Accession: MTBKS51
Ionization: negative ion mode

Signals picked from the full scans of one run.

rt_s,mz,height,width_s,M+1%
1050,655.497,4.9e1,4,-
1050,831.603,4.3e1,4,-
1050,349.231,3.8e1,7,-
1050,959.694,3.1e1,5,-
1050,1147.857,2.8e1,3,-
1050,713.188,2.3e1,6,-
1050,1162.807,1.3e1,4,-
1050,695.535,4.2e1,3,-
1050,1051.777,4.1e1,6,-
1050,1109.802,2.4e1,4,-
1050,507.391,2.3e1,4,-
1050,1052.800,2.0e1,4,-
1050,853.650,1.8e1,4,-
1050,720.544,1.5e1,4,-
1051,913.662,6.0e1,5,-
1051,681.510,3.3e1,3,-
1051,164.838,3.2e1,7,-
1051,719.503,2.6e1,5,-
1051,1022.738,2.4e1,6,-
1051,1122.818,2.0e1,7,-
1051,144.923,5.5e1,15,-
1051,941.726,4.8e1,7,-
1051,1008.741,3.4e1,6,-
1051,1135.837,2.7e1,6,-
1051,1081.783,2.6e1,8,-
1052,234.823,4.5e1,6,-
1052,1034.740,2.5e1,5,-
1052,900.668,5.9e1,11,-
1052,1037.768,3.5e1,5,-
1052,715.496,2.8e1,4,-
1052,765.609,2.7e1,3,-
1052,783.637,2.5e1,11,-
1053,1075.763,2.1e1,3,-
1053,898.674,6.1e1,27,-
1053,939.687,3.9e1,3,-
1053,1005.717,3.6e1,6,-
1053,891.679,3.1e1,3,-
1053,896.688,2.6e1,11,-
1053,170.831,2.0e1,5,-
1053,153.870,1.8e1,9,-
1054,573.443,6.0e1,5,-
1054,655.522,4.4e1,4,-
1054,714.508,4.1e1,7,-
1054,543.434,3.1e1,7,-
1054,1105.794,2.8e1,6,-
1054,265.150,2.1e1,4,-
1054,201.858,2.1e1,2,-
1054,904.685,5.3e1,6,-
1054,921.647,3.4e1,6,-
1054,1006.737,2.6e1,8,-
1054,851.646,1.7e1,4,-
1055,818.579,3.7e1,7,-
1055,1440.006,3.2e1,5,-
1055,1029.704,2.2e1,6,-
1055,339.196,2.1e1,8,-
1055,1007.723,5.2e1,4,-
1055,293.176,2.7e1,8,-
1055,783.626,1.7e1,4,-
1055,167.842,1.5e1,6,-
1055,1129.803,1.2e1,4,-
1056,349.240,4.7e1,4,-
1056,938.655,2.2e1,9,-
1056,264.172,1.7e1,8,-
1056,521.388,1.6e1,3,-
1057,221.802,6.1e1,5,-
1057,727.496,5.6e1,3,-
1057,225.798,5.6e1,5,-
1057,643.426,2.0e1,4,-
1057,114.935,1.7e1,3,-
1057,970.706,1.2e1,3,-
1057,859.604,6.3e1,11,-
1057,1005.732,3.2e1,3,-
1057,1137.831,2.6e1,3,-
1057,523.349,2.0e1,7,-
1057,1095.794,1.9e1,10,-
1058,787.569,4.1e1,6,-
1058,993.736,3.6e1,5,-
1058,979.718,3.1e1,4,-
1058,656.502,2.8e1,4,-
1058,236.820,2.7e1,5,-
1058,848.639,2.5e1,4,-
1058,169.836,2.4e1,4,-
1058,1148.815,2.0e1,4,-
1058,1033.742,3.3e1,3,-
1058,1133.785,2.2e1,4,-
1058,981.659,2.1e1,4,-
1058,1010.758,2.1e1,3,-
1058,587.425,1.7e1,5,-
1059,234.818,6.2e1,11,-
1059,799.590,3.8e1,3,-
1059,725.543,2.9e1,3,-
1059,137.893,2.8e1,5,-
1059,585.425,2.7e1,8,-
1059,1099.779,2.5e1,3,-
1059,1097.818,1.2e1,4,-
1059,199.806,4.3e1,5,-
1059,805.613,3.9e1,3,-
1059,923.690,3.8e1,7,-
1059,1022.717,2.7e1,6,-
1059,1149.810,2.3e1,5,-
1059,741.538,2.3e1,5,-
1059,172.831,1.9e1,11,-
1059,798.584,1.7e1,7,-
1060,118.901,4.7e1,20,-
1060,951.674,2.8e1,4,-
1060,1092.787,2.6e1,4,-
1060,1122.819,2.6e1,8,-
1060,861.620,4.2e1,12,-
1060,797.405,4.0e1,5,-
1060,1019.746,3.6e1,7,-
1060,144.920,3.1e1,5,-
1060,527.434,2.6e1,6,-
1060,1066.787,2.6e1,3,-
1061,144.926,3.4e1,7,-
1061,940.696,2.8e1,5,-
1061,686.517,5.3e1,5,-
1061,766.614,2.9e1,6,-
1061,555.431,1.9e1,4,-
1062,833.618,3.1e1,9,-
1062,928.712,2.9e1,5,-
1062,647.429,2.8e1,4,-
1062,467.316,6.2e1,6,-
1062,1080.790,3.7e1,4,-
1062,883.664,3.6e1,12,-
1062,1091.806,3.3e1,3,-
1062,635.432,3.1e1,4,-
1062,829.638,2.4e1,6,-
1062,907.668,2.3e1,4,-
1063,945.681,5.1e1,4,-
1063,1050.769,5.0e1,7,-
1063,1037.763,3.7e1,5,-
1063,815.603,3.0e1,7,-
1063,1093.779,2.8e1,4,-
1063,845.610,6.3e1,7,-
1063,886.661,5.8e1,3,-
1063,941.722,5.8e1,4,-
1063,529.430,5.7e1,4,-
1063,939.692,4.4e1,5,-
1063,947.677,3.0e1,4,-
1063,955.704,2.9e1,6,-
1063,733.467,2.1e1,4,-
1063,1177.819,1.6e1,4,-
1064,945.703,5.9e1,6,-
1064,656.520,4.1e1,9,-
1064,643.430,2.9e1,6,-
1064,164.836,2.3e1,11,-
1064,218.824,1.9e1,5,-
1064,599.433,2.8e1,4,-
1064,905.693,2.5e1,5,-
1065,723.577,3.2e1,5,-
1065,911.675,2.7e1,4,-
1065,682.521,2.6e1,5,-
1065,618.956,2.1e1,4,-
1065,695.485,1.9e1,3,-
1065,438.338,1.8e1,5,-
1065,942.733,4.3e1,11,-
1065,874.659,4.2e1,4,-
1065,925.685,4.1e1,4,-
1065,956.702,2.6e1,4,-
1065,804.590,2.4e1,3,-
1065,1148.841,2.0e1,3,-
1066,117.924,5.1e1,7,-
1066,896.704,3.3e1,6,-
1066,1089.779,1.7e1,3,-
1066,766.593,1.6e1,5,-
1066,1065.763,4.8e1,6,-
1066,118.898,4.0e1,6,-
1066,1008.715,3.9e1,6,-
1066,627.434,3.6e1,7,-
1066,1022.746,2.8e1,5,-
1066,950.667,2.3e1,4,-
1066,980.694,2.3e1,5,-
1067,234.820,6.1e1,5,-
1067,1050.790,5.2e1,3,-
1067,101.932,4.3e1,13,-
1067,1133.806,2.7e1,3,-
1067,849.619,2.1e1,3,-
1067,946.656,3.4e1,6,-
1067,789.627,2.7e1,4,-
1067,969.709,2.1e1,7,-
1069,157.931,6.2e1,3,-
1071,118.901,3.3e1,4,-
1072,200.809,3.8e1,4,-
1073,271.739,6.2e1,3,-
1073,374.639,2.5e1,2,-
1074,334.696,1.4e1,3,-
1074,179.841,4.1e1,4,-
1074,394.694,3.0e1,4,-
1074,157.863,2.6e1,5,-
1074,122.895,2.1e1,4,-
1075,277.773,5.1e1,6,-
1075,206.824,4.1e1,3,-
1075,513.630,2.5e1,2,-
1075,117.925,1.7e1,5,-
1075,287.802,5.3e1,5,-
1075,124.887,1.3e1,8,-
1076,517.663,3.1e1,3,-
1076,178.868,3.0e1,7,-
1076,562.659,2.7e1,3,-
1076,112.987,2.5e1,3,-
1076,410.759,2.1e1,5,-
1076,136.872,6.0e1,9,-
1076,253.836,6.0e1,7,-
1076,208.837,3.6e1,9,-
1076,324.757,3.3e1,5,-
1077,207.832,5.2e1,7,-
1077,180.858,3.7e1,6,-
1077,316.739,2.6e1,4,-
1077,137.897,1.5e1,6,-
1077,325.762,1.4e1,4,-
1077,796.522,1.1e1,4,-
1077,138.871,5.3e1,6,-
1077,320.772,2.2e1,4,-
1077,743.542,1.7e1,5,-
1078,352.852,3.9e1,10,-
1078,103.919,3.4e1,17,-
1078,178.862,2.8e1,6,-
1078,823.500,1.5e1,6,-
1078,144.906,1.3e1,6,-
1078,134.876,6.3e1,6,-
1078,537.701,3.0e1,4,-
1078,342.821,2.0e1,5,-
1078,117.931,1.9e1,3,-
1078,763.562,1.7e1,3,-
1078,102.911,1.6e1,4,-
1078,858.473,1.5e1,5,-
1078,500.707,1.4e1,4,-
1079,683.616,2.1e1,3,-
1079,186.875,1.7e1,6,-
1079,541.702,3.9e1,4,-
1079,531.681,3.7e1,11,-
1079,135.901,3.4e1,7,-
1079,252.831,3.4e1,10,-
1079,129.877,2.9e1,6,-
1079,564.719,1.8e1,5,-
1079,140.868,1.8e1,6,-
1079,363.793,1.3e1,11,-
1079,817.548,1.3e1,4,-
1080,424.781,3.6e1,8,-
1080,527.692,3.1e1,7,-
1080,443.745,2.6e1,7,-
1080,644.630,2.4e1,5,-
1080,665.596,1.9e1,5,-
1080,790.551,1.7e1,7,-
1080,101.940,1.4e1,4,-
1080,367.769,1.2e1,6,-
1080,134.872,4.6e1,4,-
1080,145.930,4.3e1,11,-
1080,613.688,2.8e1,4,-
1080,638.622,2.3e1,5,-
1080,174.831,2.1e1,3,-
1080,659.617,1.9e1,4,-
1081,117.936,2.0e1,4,-
1081,422.778,1.6e1,9,-
1081,453.778,4.3e1,12,-
1081,642.637,3.0e1,11,-
1081,289.791,1.6e1,4,-
1081,162.937,1.1e1,5,-
1082,541.707,5.1e1,2,-
1082,525.701,4.3e1,8,-
1082,716.628,3.6e1,3,-
1082,170.865,3.0e1,3,-
1082,706.613,1.8e1,5,-
1082,650.627,3.1e1,5,-
1082,550.653,1.7e1,2,-
1082,180.854,1.6e1,4,-
1082,702.609,1.3e1,4,-
1082,210.837,1.2e1,4,-
1083,174.878,5.1e1,9,-
1083,469.783,3.9e1,6,-
1083,218.869,5.0e1,8,-
1083,435.720,2.3e1,5,-
1083,521.707,2.1e1,4,-
1083,524.699,1.7e1,3,-
1083,295.829,1.6e1,6,-
1083,607.668,1.6e1,4,-
1083,132.866,1.1e1,6,-
1084,568.696,2.6e1,6,-
1084,290.805,2.5e1,5,-
1084,138.907,2.1e1,6,-
1084,683.627,1.9e1,5,-
1084,289.801,1.6e1,4,-
1084,689.641,1.4e1,3,-
1084,586.700,1.2e1,4,-
1084,274.863,1.1e1,4,-
1084,508.717,1.4e1,4,-
1085,379.785,3.7e1,8,-
1085,130.888,1.7e1,5,-
1085,330.792,1.3e1,6,-
1085,498.770,9.4e0,5,-
1085,135.899,2.0e1,5,-
1086,469.773,3.3e1,6,-
1086,687.643,2.0e1,6,-
1086,376.792,1.7e1,5,-
1086,759.560,1.7e1,5,-
1086,172.866,1.6e1,5,-
1086,362.792,1.3e1,4,-
1086,412.753,1.1e1,2,-
1086,763.575,1.0e1,5,-
1087,364.795,2.8e1,4,-
1087,615.701,2.3e1,5,-
1087,494.712,1.6e1,3,-
1087,440.799,1.2e1,5,-
1087,171.873,7.4e0,4,-
1087,137.011,4.6e1,6,-
1087,504.729,1.9e1,3,-
1087,164.850,9.1e0,5,-
1088,387.794,1.2e1,7,-
1088,632.652,1.1e1,5,-
1088,576.643,1.4e1,4,-
1088,447.743,1.1e1,5,-
1088,470.676,5.1e0,3,-
1089,180.895,3.6e1,3,-
1089,376.799,1.3e1,5,-
1089,643.660,1.3e1,5,-
1089,452.765,1.0e1,3,-
1089,105.935,6.1e0,7,-
1089,437.726,5.1e0,3,-
1089,508.755,8.1e0,6,-
1089,586.715,7.1e0,5,-
1090,174.875,3.7e1,10,-
1090,129.880,1.3e1,3,-
1090,278.843,1.2e1,4,-
1090,533.714,1.1e1,3,-
1090,117.933,1.3e1,7,-
1090,567.658,5.1e0,5,-
1091,136.905,1.9e1,3,-
1091,377.795,9.1e0,4,-
1091,132.870,7.1e0,4,-
1091,103.950,5.1e0,4,-
1091,471.700,4.1e0,4,-
1091,183.017,1.9e1,5,-
1092,152.895,3.2e1,6,-
1092,319.798,1.3e1,6,-
1092,135.903,1.0e1,4,-
1092,145.872,5.8e0,4,-
1092,156.897,5.1e0,3,-
1092,137.007,5.3e1,27,-
1092,190.870,1.1e1,6,-
1093,163.844,1.2e1,3,-
1094,190.926,6.0e1,12,-
1094,496.719,1.4e1,6,-
1094,759.538,6.1e0,8,-
1094,186.868,6.1e0,5,-
1094,230.869,8.1e0,3,-
1094,128.930,4.6e0,4,-
1094,215.824,4.1e0,7,-
1095,100.932,9.7e0,8,-
1095,429.798,8.1e0,5,-
1095,340.848,6.1e0,3,-
1095,454.771,5.1e0,3,-
1095,263.864,5.0e1,3,-
1095,129.880,1.1e1,5,-
1095,252.833,1.0e1,6,-
1095,388.786,9.1e0,4,-
1095,638.644,6.1e0,5,-
1095,608.632,4.1e0,3,-
1096,364.796,1.1e1,4,-
1096,520.723,5.2e0,4,-
1096,595.629,8.4e0,4,-
1096,150.904,7.1e0,6,-
1096,628.686,6.1e0,3,-
1097,152.897,2.9e1,13,14
1097,606.660,6.1e0,4,-
1097,183.018,1.7e1,9,-
1097,523.700,1.0e1,4,-
1097,465.778,8.1e0,3,-
1098,180.905,1.1e1,3,-
1098,387.788,6.1e0,4,-
1098,138.012,4.2e0,7,-
1098,224.836,4.1e0,4,-
1098,130.888,1.2e1,4,-
1098,138.905,8.9e0,3,-
1099,261.869,8.1e0,5,-
1099,100.955,6.1e0,5,-
1099,190.868,5.1e0,4,-
1100,291.812,7.1e0,4,-
1100,298.821,7.1e0,4,-
1100,730.581,6.1e0,6,-
1100,370.769,4.1e0,3,-
1101,307.854,3.4e1,3,-
1101,162.935,5.0e0,4,-
1101,582.710,5.0e0,5,-
1101,364.800,1.5e1,7,-
1102,206.972,1.1e1,3,-
1103,716.643,5.9e0,4,-
1103,263.864,3.6e1,3,-
1103,538.687,1.0e1,4,-
1103,132.862,8.1e0,3,-
1104,136.907,1.2e1,3,-
1104,100.929,6.1e0,5,-
1104,178.978,6.1e0,5,-
1104,218.871,2.0e1,5,-
1104,103.920,1.6e1,5,-
1104,180.900,9.1e0,2,-
1104,539.673,6.1e0,5,-
1105,134.988,1.1e1,18,-
1105,190.870,7.5e0,4,-
1105,307.857,2.9e1,11,-
1105,116.922,8.1e0,5,-
